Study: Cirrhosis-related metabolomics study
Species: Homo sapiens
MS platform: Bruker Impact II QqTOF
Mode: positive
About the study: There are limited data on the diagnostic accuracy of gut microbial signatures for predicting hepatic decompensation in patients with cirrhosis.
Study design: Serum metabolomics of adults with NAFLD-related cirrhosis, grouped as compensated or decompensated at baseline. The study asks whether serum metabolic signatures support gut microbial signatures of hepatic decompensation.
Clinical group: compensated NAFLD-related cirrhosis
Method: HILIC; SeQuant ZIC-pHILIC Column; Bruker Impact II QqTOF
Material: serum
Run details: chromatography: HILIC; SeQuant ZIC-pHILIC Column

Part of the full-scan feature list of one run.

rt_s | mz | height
6 | 185.123 | 4.4e2
7 | 128.087 | 7.6e2
10 | 325.318 | 4.1e2
11 | 171.144 | 4.2e2
12 | 297.248 | 5.4e2
13 | 171.106 | 7.0e2
13 | 241.221 | 5.0e2
13 | 239.152 | 6.2e2
14 | 419.320 | 6.8e2
14 | 723.949 | 5.3e2
15 | 102.132 | 5.6e2
15 | 348.319 | 4.5e2
17 | 331.289 | 1.1e3
17 | 628.387 | 5.9e2
17 | 244.197 | 4.9e2
17 | 371.326 | 4.3e2
17 | 109.080 | 6.4e2
17 | 240.060 | 5.7e2
19 | 343.159 | 5.1e2
19 | 305.191 | 4.7e2
22 | 127.080 | 4.6e2
22 | 347.204 | 6.1e2
24 | 340.041 | 4.9e2
24 | 345.212 | 7.8e2
24 | 167.111 | 5.4e2
26 | 682.500 | 5.3e2
27 | 119.091 | 7.6e2
27 | 141.096 | 6.6e2
27 | 171.143 | 5.4e2
27 | 146.085 | 5.3e2
28 | 239.154 | 6.2e2
29 | 168.074 | 4.2e2
31 | 312.210 | 6.1e2
31 | 152.086 | 6.1e2
31 | 682.496 | 5.9e2
31 | 213.154 | 5.9e2
31 | 251.995 | 5.2e2
32 | 696.938 | 5.6e2
32 | 391.290 | 4.0e2
33 | 113.064 | 7.1e2
33 | 166.102 | 7.0e2
33 | 147.118 | 6.3e2
35 | 210.092 | 8.5e2
35 | 296.123 | 7.5e2
38 | 128.086 | 8.1e2
39 | 628.383 | 6.7e2
39 | 311.300 | 6.5e2
39 | 128.075 | 6.1e2
39 | 153.096 | 4.6e2
40 | 102.131 | 5.4e2
40 | 229.204 | 4.4e2
42 | 137.075 | 5.6e2
43 | 109.080 | 6.4e2
43 | 384.210 | 3.5e2
44 | 239.156 | 6.7e2
44 | 213.190 | 6.3e2
45 | 163.138 | 6.7e2
45 | 241.221 | 6.5e2
46 | 167.111 | 4.8e2
49 | 89.063 | 6.9e2
49 | 637.395 | 6.5e2
49 | 73.068 | 6.0e2
49 | 364.053 | 5.5e2
52 | 185.123 | 5.9e2
52 | 664.467 | 5.6e2
52 | 348.318 | 4.6e2
52 | 682.496 | 4.1e2
53 | 420.340 | 8.5e2
53 | 269.253 | 6.6e2
53 | 113.064 | 6.5e2
54 | 251.193 | 6.6e2
55 | 621.404 | 9.4e2
55 | 315.238 | 1.1e3
55 | 136.066 | 6.3e2
55 | 432.287 | 6.1e2
56 | 628.384 | 7.2e2
56 | 155.111 | 6.9e2
57 | 433.249 | 9.4e2
57 | 91.058 | 8.7e2
57 | 102.132 | 4.3e2
57 | 168.076 | 4.2e2
58 | 240.058 | 4.2e2
60 | 147.118 | 6.1e2
60 | 241.220 | 4.9e2
60 | 166.102 | 4.9e2
61 | 312.208 | 5.9e2
63 | 115.116 | 1.5e3
64 | 419.324 | 5.5e2
64 | 476.315 | 4.5e2
65 | 159.070 | 6.7e2
65 | 305.193 | 5.8e2
65 | 240.059 | 4.8e2
66 | 144.107 | 7.0e2
66 | 244.195 | 5.1e2
68 | 347.201 | 1.0e3
68 | 171.107 | 7.0e2
68 | 210.092 | 6.6e2
69 | 239.154 | 6.5e2
71 | 725.287 | 2.4e3
71 | 564.357 | 1.1e3
73 | 588.363 | 1.1e3
73 | 478.315 | 7.6e2
73 | 606.404 | 5.9e2
74 | 949.600 | 2.2e3
74 | 663.464 | 2.1e3
74 | 440.273 | 8.0e2
74 | 533.360 | 6.9e2
76 | 358.249 | 1.6e3
76 | 481.308 | 1.2e3
76 | 287.097 | 1.2e3
76 | 463.296 | 9.4e2
76 | 251.190 | 6.6e2
79 | 379.307 | 9.4e2
79 | 504.325 | 6.2e2
81 | 340.222 | 2.0e3
81 | 316.200 | 1.4e3
82 | 432.285 | 5.6e2
82 | 390.275 | 5.2e2
88 | 460.288 | 2.5e3
88 | 484.289 | 1.6e3
91 | 830.542 | 2.6e3
91 | 811.501 | 2.5e3
91 | 643.230 | 1.5e3
91 | 453.282 | 1.5e3
91 | 826.512 | 1.4e3
91 | 424.288 | 1.2e3
91 | 388.260 | 8.3e2
91 | 486.304 | 6.9e2
91 | 809.484 | 6.8e2
91 | 409.262 | 6.4e2
93 | 405.283 | 1.3e3
93 | 417.249 | 1.2e3
93 | 155.015 | 8.0e2
93 | 797.521 | 6.7e2
93 | 465.248 | 5.9e2
96 | 441.246 | 1.7e3
96 | 396.295 | 1.3e3
96 | 456.257 | 1.3e3
96 | 379.267 | 1.1e3
96 | 246.211 | 7.1e2
96 | 433.253 | 6.0e2
99 | 463.235 | 1.2e3
99 | 556.374 | 4.5e2
102 | 86.064 | 1.2e3
102 | 268.019 | 7.6e2
120 | 523.875 | 2.7e3
120 | 592.427 | 2.4e3
120 | 925.660 | 2.2e3
123 | 809.571 | 2.6e3
123 | 874.611 | 2.6e3
123 | 587.756 | 2.6e3
123 | 622.114 | 2.6e3
123 | 534.386 | 2.1e3
126 | 724.181 | 2.4e3
126 | 810.559 | 2.3e3
129 | 509.358 | 2.5e3
132 | 721.498 | 2.6e3
132 | 831.587 | 2.5e3
132 | 826.579 | 2.4e3
132 | 725.515 | 2.4e3
132 | 797.229 | 2.4e3
135 | 730.519 | 2.7e3
135 | 763.870 | 2.6e3
135 | 694.479 | 2.5e3
135 | 792.892 | 2.3e3
135 | 754.531 | 2.2e3
138 | 788.556 | 2.6e3
138 | 437.381 | 2.5e3
138 | 689.994 | 2.1e3
138 | 592.401 | 2.0e3
138 | 547.226 | 1.6e3
141 | 696.997 | 1.9e3
141 | 812.572 | 1.8e3
141 | 759.041 | 1.8e3
144 | 457.316 | 2.6e3
144 | 701.498 | 2.3e3
144 | 663.456 | 2.2e3
144 | 531.365 | 2.2e3
144 | 575.392 | 2.1e3
144 | 838.554 | 1.8e3
144 | 752.034 | 1.7e3
144 | 704.753 | 1.6e3
144 | 797.892 | 1.6e3
144 | 751.786 | 1.4e3
146 | 209.122 | 2.6e3
146 | 183.106 | 2.6e3
146 | 794.528 | 2.5e3
146 | 567.385 | 2.2e3
146 | 708.504 | 2.1e3
146 | 672.478 | 1.9e3
146 | 109.105 | 1.7e3
146 | 766.298 | 1.6e3
146 | 726.270 | 1.5e3
146 | 766.048 | 1.4e3
149 | 828.527 | 2.6e3
149 | 733.772 | 2.0e3
149 | 723.015 | 1.5e3
152 | 213.117 | 2.6e3
152 | 250.171 | 2.5e3
152 | 678.442 | 2.2e3
